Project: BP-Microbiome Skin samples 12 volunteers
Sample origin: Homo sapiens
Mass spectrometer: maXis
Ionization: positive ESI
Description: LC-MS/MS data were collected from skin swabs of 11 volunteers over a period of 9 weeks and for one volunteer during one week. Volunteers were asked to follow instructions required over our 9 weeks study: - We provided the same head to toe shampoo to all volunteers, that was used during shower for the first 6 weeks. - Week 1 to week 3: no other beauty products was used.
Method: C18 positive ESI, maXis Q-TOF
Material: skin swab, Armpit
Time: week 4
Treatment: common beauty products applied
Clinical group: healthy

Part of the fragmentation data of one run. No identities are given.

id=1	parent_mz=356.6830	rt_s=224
<95.083, 52>
<97.991, 48>
<104.107, 100>
<109.100, 58>
<110.103, 54>
<116.017, 50>
<117.094, 59>
<125.095, 45>
<128.110, 35>
<144.010, 49>
<155.017, 40>
<156.100, 58>
<162.020, 61>
<167.063, 35>
<169.083, 54>
<171.993, 48>
<176.066, 50>
<184.079, 99>
<185.075, 96>
<199.141, 56>
<221.191, 41>
<230.074, 44>
<255.136, 38>
<256.159, 36>
<267.107, 35>
<267.153, 68>
<269.070, 36>
<299.134, 49>
<302.683, 39>
<304.158, 53>
<311.138, 52>
<331.189, 41>
<333.664, 47>
<341.212, 45>
<348.681, 69>
<356.681, 48>
END

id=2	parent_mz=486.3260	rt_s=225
<85.061, 16>
<103.079, 16>
<105.071, 16>
<107.056, 24>
<129.091, 22>
<133.086, 27>
<135.113, 17>
<171.118, 15>
<173.079, 33>
<177.114, 18>
<191.125, 21>
<210.079, 25>
<213.164, 15>
<227.224, 17>
<249.145, 23>
<273.105, 23>
<278.178, 15>
<283.123, 19>
<287.087, 20>
<304.075, 17>
<331.174, 16>
<335.147, 17>
<353.160, 16>
<394.220, 15>
<417.258, 15>
<425.222, 17>
<429.252, 18>
<442.069, 22>
<447.195, 22>
<449.173, 18>
<453.278, 21>
<459.158, 16>
<484.218, 23>
<484.247, 17>
<484.292, 22>
<486.326, 100>
END

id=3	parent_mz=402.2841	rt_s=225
<85.025, 15>
<94.072, 13>
<99.080, 12>
<111.080, 12>
<117.838, 14>
<121.042, 14>
<135.115, 14>
<143.093, 12>
<145.047, 11>
<155.143, 14>
<183.093, 12>
<185.099, 13>
<195.173, 15>
<199.060, 16>
<207.168, 16>
<208.047, 13>
<216.062, 13>
<225.185, 28>
<236.171, 12>
<242.135, 12>
<245.132, 14>
<267.185, 13>
<287.923, 12>
<292.196, 12>
<295.091, 13>
<305.126, 12>
<307.155, 12>
<317.014, 14>
<338.087, 13>
<341.105, 12>
<365.235, 14>
<384.029, 11>
<385.230, 10>
<387.224, 11>
<400.286, 12>
<402.288, 100>
END

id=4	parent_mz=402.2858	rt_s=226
<85.026, 12>
<91.058, 10>
<93.068, 10>
<95.087, 12>
<99.090, 13>
<107.048, 12>
<123.121, 9>
<132.101, 13>
<138.059, 17>
<145.051, 11>
<153.134, 16>
<157.053, 11>
<162.022, 11>
<178.166, 10>
<183.106, 11>
<190.085, 12>
<204.117, 21>
<224.801, 10>
<225.175, 9>
<225.193, 24>
<226.889, 10>
<240.181, 12>
<285.187, 12>
<287.121, 10>
<302.949, 14>
<306.235, 11>
<309.185, 10>
<313.168, 12>
<326.090, 10>
<365.189, 12>
<379.872, 10>
<386.203, 18>
<393.774, 10>
<400.203, 10>
<400.280, 19>
<402.286, 100>
END

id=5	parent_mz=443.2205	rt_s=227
<97.066, 42>
<97.102, 38>
<130.050, 39>
<143.088, 34>
<149.100, 36>
<151.106, 37>
<164.017, 29>
<165.098, 27>
<170.124, 35>
<171.095, 32>
<176.103, 28>
<179.047, 63>
<183.101, 39>
<201.138, 29>
<201.163, 32>
<203.144, 30>
<219.029, 42>
<240.098, 34>
<241.078, 28>
<247.168, 29>
<265.178, 30>
<266.185, 33>
<288.080, 34>
<319.159, 35>
<329.114, 29>
<331.122, 44>
<350.078, 36>
<357.101, 31>
<377.848, 35>
<383.204, 29>
<393.258, 33>
<426.188, 26>
<427.221, 35>
<441.242, 27>
<441.434, 29>
<443.218, 100>
END

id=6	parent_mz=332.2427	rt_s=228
<85.027, 27>
<97.066, 8>
<99.076, 4>
<109.098, 5>
<116.015, 6>
<135.000, 5>
<135.120, 7>
<144.049, 6>
<144.096, 4>
<145.052, 12>
<145.103, 5>
<146.052, 8>
<149.059, 11>
<150.060, 4>
<162.020, 15>
<167.081, 6>
<182.072, 8>
<198.119, 6>
<213.019, 6>
<230.056, 5>
<232.102, 6>
<238.060, 6>
<241.094, 6>
<245.142, 5>
<262.092, 4>
<269.184, 5>
<273.171, 5>
<274.138, 7>
<274.168, 7>
<276.172, 8>
<314.217, 6>
<318.180, 5>
<327.124, 6>
<327.693, 7>
<330.332, 5>
<332.241, 100>
END

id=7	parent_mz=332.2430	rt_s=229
<85.029, 17>
<86.039, 9>
<98.068, 16>
<127.010, 6>
<137.059, 17>
<143.074, 13>
<144.044, 15>
<145.052, 10>
<149.058, 31>
<150.062, 9>
<162.019, 14>
<167.114, 11>
<183.136, 11>
<183.155, 7>
<187.071, 13>
<194.002, 11>
<207.125, 16>
<215.146, 8>
<232.881, 10>
<235.128, 12>
<241.032, 10>
<255.155, 14>
<263.972, 7>
<273.109, 14>
<287.276, 15>
<295.197, 10>
<297.219, 13>
<315.660, 7>
<317.138, 11>
<318.169, 8>
<326.908, 13>
<330.198, 14>
<330.252, 7>
<332.242, 100>
END

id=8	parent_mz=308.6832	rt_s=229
<101.063, 77>
<119.084, 56>
<125.884, 46>
<135.113, 49>
<137.094, 56>
<155.116, 69>
<162.017, 56>
<169.055, 46>
<173.132, 51>
<175.149, 49>
<179.050, 65>
<188.823, 51>
<202.097, 76>
<215.041, 79>
<219.765, 64>
<220.069, 67>
<220.170, 61>
<220.842, 26>
<221.167, 15>
<232.123, 66>
<236.190, 57>
<244.100, 59>
<249.110, 44>
<257.175, 97>
<262.143, 50>
<275.195, 22>
<279.100, 59>
<290.213, 100>
<291.194, 41>
<299.692, 71>
<300.181, 63>
<307.111, 66>
<307.160, 79>
END

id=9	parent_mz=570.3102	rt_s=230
<80.947, 20>
<133.084, 20>
<159.989, 27>
<161.140, 20>
<162.141, 18>
<173.061, 20>
<177.051, 24>
<179.067, 20>
<182.040, 22>
<183.101, 19>
<217.083, 26>
<225.111, 21>
<237.003, 26>
<255.212, 40>
<269.135, 18>
<274.988, 18>
<288.129, 21>
<290.936, 21>
<305.206, 20>
<310.935, 18>
<353.192, 26>
<394.311, 24>
<414.339, 19>
<419.030, 27>
<424.976, 19>
<430.324, 34>
<457.197, 19>
<466.669, 19>
<467.137, 25>
<474.976, 23>
<489.842, 19>
<493.284, 20>
<507.250, 18>
<510.011, 44>
<553.322, 19>
<570.309, 100>
END

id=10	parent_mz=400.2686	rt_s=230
<89.058, 7>
<99.078, 5>
<105.069, 7>
<145.053, 5>
<145.105, 7>
<152.149, 7>
<161.019, 7>
<161.057, 7>
<175.154, 5>
<181.081, 4>
<193.056, 6>
<197.150, 18>
<203.034, 5>
<221.111, 6>
<235.115, 5>
<239.162, 4>
<249.107, 5>
<249.785, 7>
<255.117, 5>
<260.104, 7>
<279.153, 4>
<283.120, 5>
<295.187, 5>
<297.133, 5>
<311.198, 5>
<339.239, 5>
<341.190, 7>
<358.105, 6>
<359.936, 6>
<363.254, 5>
<368.215, 7>
<381.188, 6>
<398.058, 4>
<398.201, 6>
<398.248, 4>
<400.268, 100>
END

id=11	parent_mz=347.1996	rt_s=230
<81.070, 100>
<89.062, 50>
<95.083, 44>
<99.078, 58>
<104.075, 41>
<104.095, 49>
<104.109, 44>
<109.063, 76>
<109.102, 59>
<116.013, 82>
<123.113, 38>
<133.087, 44>
<142.134, 48>
<143.074, 60>
<151.111, 39>
<151.146, 34>
<162.018, 99>
<163.030, 37>
<169.153, 37>
<178.092, 34>
<179.054, 33>
<186.107, 46>
<195.103, 45>
<245.132, 39>
<246.114, 37>
<288.041, 44>
<292.111, 44>
<301.032, 39>
<306.106, 39>
<307.105, 34>
<309.181, 37>
<311.227, 53>
<330.184, 59>
<331.183, 91>
<336.677, 44>
<345.235, 46>
END

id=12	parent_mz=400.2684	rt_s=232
<99.083, 13>
<117.090, 16>
<123.085, 12>
<133.087, 11>
<145.045, 16>
<175.146, 7>
<177.051, 7>
<177.085, 11>
<189.143, 11>
<195.139, 16>
<213.104, 13>
<221.061, 10>
<240.912, 11>
<243.117, 7>
<264.030, 11>
<272.744, 10>
<274.184, 17>
<277.943, 10>
<297.150, 9>
<299.155, 9>
<300.839, 9>
<323.176, 11>
<324.104, 11>
<325.089, 11>
<325.229, 14>
<330.690, 14>
<331.019, 14>
<337.090, 12>
<339.228, 16>
<347.220, 11>
<363.224, 9>
<365.231, 11>
<373.160, 14>
<381.206, 11>
<398.185, 8>
<400.268, 100>
END

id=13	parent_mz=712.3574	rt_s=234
<104.106, 20>
<175.099, 25>
<184.074, 100>
<184.098, 13>
<185.073, 15>
<203.065, 14>
<228.142, 16>
<243.207, 14>
<258.101, 11>
<292.070, 13>
<318.254, 14>
<335.246, 16>
<340.207, 13>
<344.776, 11>
<353.274, 15>
<365.087, 23>
<380.062, 15>
<394.185, 15>
<398.189, 13>
<427.225, 18>
<428.146, 13>
<461.163, 14>
<471.171, 11>
<474.097, 11>
<484.288, 15>
<503.166, 11>
<508.155, 16>
<523.973, 14>
<526.853, 11>
<537.118, 13>
<673.216, 12>
<679.254, 13>
<685.490, 14>
<697.067, 11>
<706.340, 11>
<712.363, 54>
END

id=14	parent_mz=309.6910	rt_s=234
<85.027, 43>
<86.034, 32>
<99.081, 48>
<107.087, 31>
<116.015, 32>
<117.017, 48>
<119.091, 35>
<128.117, 31>
<144.010, 100>
<150.128, 35>
<155.108, 35>
<163.018, 35>
<169.086, 36>
<173.101, 52>
<175.144, 31>
<179.051, 41>
<183.061, 33>
<189.170, 34>
<195.097, 33>
<201.113, 42>
<210.988, 34>
<219.100, 31>
<220.163, 42>
<221.173, 86>
<230.874, 31>
<235.097, 37>
<249.111, 37>
<250.179, 35>
<258.184, 41>
<272.108, 37>
<287.684, 54>
<293.189, 35>
<293.220, 48>
<300.181, 45>
<300.229, 34>
<301.180, 39>
END

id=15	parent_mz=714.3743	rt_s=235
<104.107, 15>
<129.948, 10>
<137.057, 7>
<177.041, 7>
<178.918, 12>
<179.043, 12>
<184.074, 44>
<185.075, 23>
<194.091, 9>
<198.046, 11>
<217.110, 9>
<224.101, 12>
<267.049, 9>
<283.020, 11>
<286.882, 7>
<321.198, 8>
<324.878, 8>
<358.135, 19>
<385.129, 6>
<392.190, 8>
<397.178, 7>
<419.169, 9>
<453.164, 10>
<481.144, 10>
<489.174, 7>
<492.296, 9>
<510.119, 6>
<532.306, 13>
<591.131, 11>
<593.617, 9>
<612.971, 8>
<614.232, 11>
<693.042, 8>
<696.354, 7>
<712.360, 20>
<714.379, 100>
END

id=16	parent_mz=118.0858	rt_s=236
<107.190, 7>
<118.087, 100>
END

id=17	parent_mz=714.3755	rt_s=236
<80.984, 11>
<104.107, 16>
<177.032, 16>
<184.072, 100>
<186.077, 11>
<245.145, 10>
<254.178, 14>
<274.866, 12>
<277.085, 10>
<278.056, 13>
<311.068, 15>
<333.211, 14>
<335.268, 10>
<351.087, 11>
<352.254, 14>
<353.271, 16>
<383.110, 15>
<388.358, 10>
<412.917, 10>
<443.077, 10>
<467.245, 14>
<479.127, 12>
<491.141, 11>
<514.276, 10>
<559.201, 10>
<569.207, 11>
<571.333, 13>
<623.112, 11>
<693.189, 14>
<694.409, 11>
<695.331, 10>
<696.369, 11>
<711.251, 12>
<711.390, 14>
<712.362, 16>
<714.370, 68>
END

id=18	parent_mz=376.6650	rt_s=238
<104.111, 100>
<137.070, 29>
<140.061, 24>
<141.067, 19>
<143.088, 24>
<143.105, 30>
<173.074, 29>
<181.030, 27>
<184.076, 34>
<193.136, 48>
<206.122, 24>
<209.066, 19>
<211.126, 22>
<227.093, 24>
<227.123, 32>
<234.084, 22>
<235.091, 24>
<240.093, 23>
<241.075, 22>
<242.114, 25>
<254.102, 25>
<279.918, 34>
<287.050, 30>
<289.897, 27>
<297.055, 24>
<301.080, 32>
<319.145, 20>
<323.249, 23>
<335.184, 24>
<336.196, 28>
<337.064, 22>
<341.185, 38>
<347.127, 36>
<359.208, 30>
<368.666, 40>
<376.664, 84>
END

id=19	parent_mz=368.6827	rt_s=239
<93.068, 13>
<95.091, 18>
<97.061, 16>
<104.108, 58>
<109.061, 16>
<109.100, 13>
<116.020, 14>
<118.010, 16>
<120.972, 19>
<121.099, 14>
<125.000, 17>
<133.088, 12>
<144.010, 13>
<154.061, 14>
<162.021, 23>
<166.065, 16>
<173.127, 16>
<177.131, 14>
<184.071, 100>
<189.132, 15>
<189.170, 20>
<195.158, 15>
<207.142, 16>
<239.138, 16>
<240.147, 15>
<250.043, 14>
<259.114, 16>
<262.128, 12>
<280.181, 12>
<281.163, 15>
<341.242, 12>
<359.672, 17>
<360.158, 20>
<360.683, 12>
<368.683, 82>
END

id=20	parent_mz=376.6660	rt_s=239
<95.946, 30>
<99.080, 24>
<103.055, 22>
<104.108, 31>
<110.014, 33>
<129.050, 27>
<137.133, 27>
<151.077, 29>
<151.099, 30>
<153.092, 27>
<162.939, 23>
<171.121, 23>
<184.070, 23>
<189.110, 23>
<197.093, 27>
<199.136, 27>
<207.133, 23>
<208.067, 27>
<216.176, 26>
<227.135, 26>
<229.128, 21>
<240.030, 20>
<240.101, 31>
<246.111, 23>
<257.147, 27>
<260.928, 20>
<270.105, 21>
<297.144, 18>
<311.191, 23>
<324.219, 21>
<339.075, 23>
<342.226, 33>
<343.213, 19>
<345.200, 26>
<353.198, 28>
<376.662, 100>
END

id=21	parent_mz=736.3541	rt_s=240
<93.072, 32>
<104.103, 42>
<119.971, 39>
<134.082, 37>
<184.070, 44>
<249.151, 24>
<265.155, 24>
<267.244, 37>
<320.094, 25>
<324.899, 29>
<326.126, 25>
<348.225, 30>
<351.202, 22>
<415.810, 34>
<425.247, 23>
<443.219, 24>
<446.175, 39>
<453.278, 25>
<456.271, 26>
<533.228, 25>
<537.017, 24>
<552.341, 24>
<553.177, 32>
<553.293, 69>
<554.389, 24>
<566.213, 22>
<574.255, 24>
<600.919, 25>
<607.227, 32>
<665.327, 34>
<677.282, 35>
<678.425, 30>
<679.276, 34>
<679.296, 25>
<734.322, 35>
<736.357, 100>
END

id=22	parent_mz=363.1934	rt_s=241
<82.085, 45>
<105.073, 52>
<116.015, 59>
<161.067, 40>
<162.024, 44>
<163.025, 73>
<167.083, 41>
<167.142, 100>
<174.049, 50>
<177.117, 50>
<184.071, 49>
<186.927, 52>
<191.103, 47>
<197.101, 50>
<203.071, 42>
<207.099, 49>
<223.163, 70>
<229.104, 52>
<242.185, 46>
<243.824, 47>
<251.091, 40>
<255.098, 53>
<264.088, 52>
<272.154, 64>
<274.978, 48>
<290.161, 42>
<304.966, 46>
<305.133, 50>
<305.161, 53>
<322.121, 45>
<333.131, 48>
<344.225, 64>
<346.169, 62>
<347.172, 55>
<361.214, 51>
<361.283, 48>
END

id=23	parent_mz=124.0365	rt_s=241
<90.961, 68>
<105.001, 47>
<124.035, 100>
END

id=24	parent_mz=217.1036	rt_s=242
<99.039, 18>
<133.965, 25>
<181.046, 31>
<181.089, 38>
<199.136, 20>
<200.152, 37>
<217.105, 100>
END

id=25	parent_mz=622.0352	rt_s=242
<111.046, 37>
<131.047, 36>
<131.075, 39>
<133.086, 100>
<134.092, 35>
<136.961, 27>
<173.134, 40>
<177.112, 64>
<195.125, 28>
<199.130, 27>
<211.037, 33>
<221.137, 32>
<222.147, 29>
<227.132, 28>
<232.126, 33>
<243.157, 45>
<269.099, 33>
<278.994, 29>
<290.103, 28>
<341.175, 36>
<343.087, 37>
<351.087, 31>
<361.733, 31>
<381.035, 30>
<398.241, 29>
<405.749, 29>
<415.976, 28>
<448.984, 34>
<467.017, 33>
<490.190, 28>
<520.738, 36>
<546.846, 39>
<561.220, 27>
<601.255, 29>
<601.328, 37>
<616.362, 37>
END

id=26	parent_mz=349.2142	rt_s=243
<81.072, 45>
<116.021, 53>
<121.066, 30>
<123.087, 38>
<132.103, 22>
<137.019, 30>
<142.025, 33>
<144.012, 56>
<158.091, 25>
<162.022, 100>
<163.024, 43>
<164.045, 36>
<171.173, 8>
<173.119, 33>
<189.143, 49>
<203.139, 38>
<211.941, 25>
<228.199, 20>
<246.030, 23>
<248.092, 22>
<251.170, 22>
<253.197, 41>
<260.123, 24>
<266.159, 29>
<268.949, 43>
<271.131, 28>
<303.222, 30>
<325.049, 39>
<331.192, 21>
<332.184, 38>
<333.236, 19>
<349.211, 31>
END

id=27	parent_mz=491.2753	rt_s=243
<89.060, 42>
<116.013, 46>
<130.048, 45>
<132.842, 53>
<133.086, 100>
<135.120, 37>
<144.077, 48>
<145.102, 77>
<155.103, 50>
<168.113, 46>
<177.109, 48>
<184.981, 44>
<197.104, 55>
<201.121, 38>
<205.115, 33>
<210.116, 48>
<213.972, 34>
<219.118, 54>
<221.136, 34>
<254.137, 35>
<276.149, 41>
<295.228, 44>
<307.164, 45>
<311.226, 45>
<351.109, 35>
<353.217, 69>
<369.204, 34>
<400.191, 41>
<416.207, 33>
<435.220, 45>
<450.160, 33>
<462.055, 48>
<471.447, 37>
<473.349, 48>
<475.253, 39>
<481.248, 33>
END

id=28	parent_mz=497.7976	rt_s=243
<89.059, 45>
<102.069, 41>
<111.044, 36>
<113.062, 39>
<117.092, 35>
<118.095, 30>
<128.074, 33>
<133.085, 100>
<140.063, 35>
<173.150, 39>
<175.090, 43>
<177.117, 33>
<181.049, 33>
<188.104, 37>
<197.129, 32>
<199.123, 36>
<221.131, 41>
<223.081, 33>
<230.155, 47>
<231.094, 45>
<249.855, 34>
<269.233, 29>
<283.170, 31>
<302.178, 41>
<303.136, 37>
<337.104, 29>
<354.267, 32>
<413.140, 33>
<417.173, 41>
<440.269, 33>
<441.275, 34>
<470.089, 31>
<478.683, 36>
<479.249, 29>
<495.238, 37>
<496.260, 53>
END

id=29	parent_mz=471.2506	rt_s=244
<102.067, 21>
<119.084, 16>
<130.050, 23>
<134.096, 17>
<151.111, 20>
<159.183, 21>
<162.067, 19>
<164.924, 19>
<173.182, 17>
<177.115, 25>
<188.108, 23>
<203.057, 19>
<211.149, 26>
<225.108, 18>
<235.079, 21>
<256.074, 19>
<257.105, 20>
<267.120, 16>
<277.126, 18>
<291.210, 20>
<305.126, 17>
<308.853, 19>
<320.169, 16>
<354.219, 19>
<356.129, 18>
<357.150, 100>
<386.898, 27>
<397.178, 15>
<406.246, 16>
<409.084, 15>
<413.134, 17>
<425.726, 25>
<454.158, 15>
<469.145, 19>
<469.239, 30>
<471.247, 65>
END

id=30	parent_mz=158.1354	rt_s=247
<115.094, 43>
<128.111, 40>
<128.955, 16>
<130.007, 44>
<142.123, 71>
<151.961, 31>
<154.120, 38>
<156.141, 40>
<158.135, 100>
END

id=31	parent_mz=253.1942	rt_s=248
<83.084, 16>
<91.060, 19>
<95.085, 18>
<103.073, 15>
<136.917, 10>
<143.086, 9>
<157.103, 8>
<171.113, 14>
<175.112, 12>
<175.144, 18>
<177.941, 13>
<181.108, 17>
<182.104, 11>
<183.941, 10>
<196.070, 14>
<197.132, 13>
<199.141, 12>
<204.140, 8>
<208.038, 21>
<218.048, 14>
<224.083, 19>
<225.162, 8>
<229.065, 17>
<235.128, 18>
<237.028, 17>
<253.192, 100>
END

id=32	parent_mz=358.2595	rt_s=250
<95.084, 8>
<96.086, 8>
<97.080, 7>
<99.078, 8>
<99.987, 9>
<103.057, 8>
<104.105, 10>
<109.100, 7>
<137.130, 14>
<138.136, 14>
<144.013, 8>
<144.099, 7>
<145.049, 7>
<148.077, 9>
<153.090, 7>
<155.143, 22>
<157.043, 9>
<161.127, 7>
<162.030, 7>
<184.075, 20>
<215.166, 6>
<221.043, 8>
<227.147, 7>
<231.179, 7>
<255.196, 8>
<258.117, 8>
<269.181, 7>
<270.088, 8>
<299.179, 6>
<300.189, 7>
<307.147, 8>
<320.147, 7>
<343.249, 6>
<356.249, 15>
<356.752, 6>
<358.257, 100>
END

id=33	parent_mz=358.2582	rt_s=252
<86.093, 6>
<90.982, 7>
<95.085, 5>
<99.082, 6>
<104.105, 6>
<116.019, 6>
<119.051, 7>
<119.086, 8>
<126.093, 7>
<127.051, 6>
<129.064, 6>
<137.133, 14>
<145.048, 6>
<145.100, 7>
<155.147, 17>
<169.153, 6>
<171.113, 6>
<179.099, 6>
<184.073, 12>
<185.078, 5>
<193.117, 6>
<197.154, 6>
<203.145, 6>
<227.126, 6>
<245.170, 7>
<261.102, 6>
<269.171, 7>
<293.710, 7>
<299.193, 6>
<299.231, 7>
<317.131, 6>
<321.190, 8>
<327.236, 5>
<349.186, 9>
<356.264, 6>
<358.259, 100>
END

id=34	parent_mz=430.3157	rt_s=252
<93.068, 8>
<111.043, 24>
<115.914, 9>
<118.878, 9>
<123.082, 12>
<145.100, 9>
<147.085, 8>
<151.155, 9>
<154.901, 11>
<155.070, 86>
<157.203, 8>
<161.132, 8>
<171.098, 10>
<173.083, 30>
<185.119, 8>
<189.112, 9>
<196.168, 10>
<199.152, 11>
<213.136, 9>
<215.181, 8>
<217.106, 16>
<227.125, 21>
<245.136, 9>
<253.149, 10>
<284.973, 8>
<289.031, 9>
<318.159, 13>
<345.170, 15>
<384.010, 8>
<389.175, 15>
<390.173, 10>
<394.343, 8>
<399.730, 8>
<413.212, 13>
<428.237, 8>
<430.316, 100>
END

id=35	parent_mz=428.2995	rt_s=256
<85.030, 3>
<99.082, 6>
<110.106, 4>
<113.075, 5>
<115.034, 4>
<135.076, 4>
<143.105, 5>
<145.052, 4>
<148.101, 4>
<149.122, 4>
<150.097, 3>
<152.111, 4>
<155.079, 3>
<161.132, 6>
<189.159, 9>
<197.113, 7>
<207.136, 3>
<207.172, 3>
<213.077, 4>
<223.129, 5>
<227.129, 4>
<227.203, 4>
<249.195, 4>
<249.230, 5>
<269.187, 4>
<346.158, 3>
<351.187, 3>
<369.193, 4>
<370.795, 3>
<370.887, 3>
<387.210, 4>
<409.224, 3>
<422.316, 3>
<426.274, 4>
<426.304, 3>
<428.300, 100>
END

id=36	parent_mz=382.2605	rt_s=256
<90.974, 21>
<95.083, 21>
<104.107, 18>
<107.048, 16>
<125.006, 17>
<127.077, 18>
<153.097, 22>
<158.099, 17>
<167.104, 21>
<170.080, 14>
<173.150, 19>
<174.156, 21>
<175.131, 16>
<175.149, 15>
<179.054, 19>
<183.112, 14>
<184.075, 48>
<224.178, 18>
<239.030, 13>
<258.106, 16>
<275.050, 16>
<293.179, 18>
<293.679, 18>
<294.187, 17>
<298.361, 18>
<302.029, 15>
<311.229, 14>
<331.210, 19>
<347.238, 17>
<360.004, 15>
<366.292, 21>
<367.268, 22>
<382.256, 100>
END

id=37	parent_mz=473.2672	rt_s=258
<99.080, 14>
<103.053, 15>
<107.091, 24>
<111.082, 17>
<116.019, 16>
<117.090, 15>
<119.086, 18>
<127.113, 15>
<131.086, 15>
<133.106, 16>
<136.076, 18>
<145.063, 17>
<155.081, 15>
<161.140, 15>
<162.024, 14>
<164.091, 15>
<164.923, 17>
<169.125, 15>
<177.132, 15>
<178.137, 16>
<179.043, 28>
<186.096, 14>
<199.152, 24>
<221.138, 17>
<231.212, 14>
<260.211, 23>
<277.221, 24>
<295.222, 42>
<370.245, 17>
<383.266, 15>
<397.198, 15>
<435.324, 15>
<455.278, 20>
<456.237, 19>
<471.252, 25>
<473.267, 100>
END

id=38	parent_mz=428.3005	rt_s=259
<85.025, 12>
<101.057, 7>
<121.101, 7>
<131.050, 11>
<144.100, 7>
<145.058, 7>
<148.082, 10>
<158.907, 7>
<203.187, 7>
<221.123, 8>
<221.191, 9>
<225.196, 9>
<225.233, 10>
<233.111, 9>
<249.182, 7>
<255.155, 8>
<255.206, 7>
<275.116, 7>
<276.873, 7>
<281.190, 7>
<290.245, 10>
<294.204, 8>
<298.269, 7>
<319.237, 7>
<367.213, 11>
<375.087, 8>
<391.238, 6>
<393.214, 8>
<395.243, 8>
<412.234, 8>
<412.282, 7>
<413.159, 7>
<414.234, 6>
<416.036, 7>
<426.307, 6>
<428.299, 100>
END

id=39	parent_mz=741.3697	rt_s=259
<89.062, 25>
<111.044, 27>
<113.060, 21>
<133.089, 23>
<152.152, 21>
<153.055, 22>
<161.127, 20>
<171.113, 21>
<177.115, 21>
<184.071, 21>
<190.170, 22>
<196.123, 21>
<201.801, 27>
<205.155, 27>
<215.182, 25>
<217.165, 34>
<223.161, 25>
<228.966, 23>
<235.100, 22>
<247.128, 21>
<255.210, 100>
<264.146, 22>
<273.218, 32>
<274.226, 26>
<295.682, 29>
<312.135, 21>
<323.192, 31>
<353.177, 75>
<372.919, 25>
<373.176, 21>
<390.150, 25>
<436.848, 25>
<516.171, 22>
<564.313, 27>
<607.609, 25>
<663.395, 21>
END

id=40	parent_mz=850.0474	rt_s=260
<135.081, 18>
<199.046, 21>
<205.152, 23>
<228.911, 19>
<236.954, 20>
<246.878, 23>
<248.919, 21>
<249.895, 21>
<255.215, 24>
<262.904, 28>
<293.131, 23>
<299.926, 21>
<309.961, 18>
<314.982, 21>
<319.276, 21>
<357.943, 21>
<388.988, 21>
<411.213, 22>
<412.290, 28>
<417.266, 18>
<434.176, 24>
<445.146, 22>
<463.269, 25>
<479.157, 32>
<530.949, 27>
<543.096, 22>
<563.981, 28>
<635.955, 22>
<655.987, 21>
<669.075, 29>
<676.976, 24>
<748.318, 20>
<780.323, 21>
<808.001, 100>
<809.004, 24>
<850.042, 64>
END
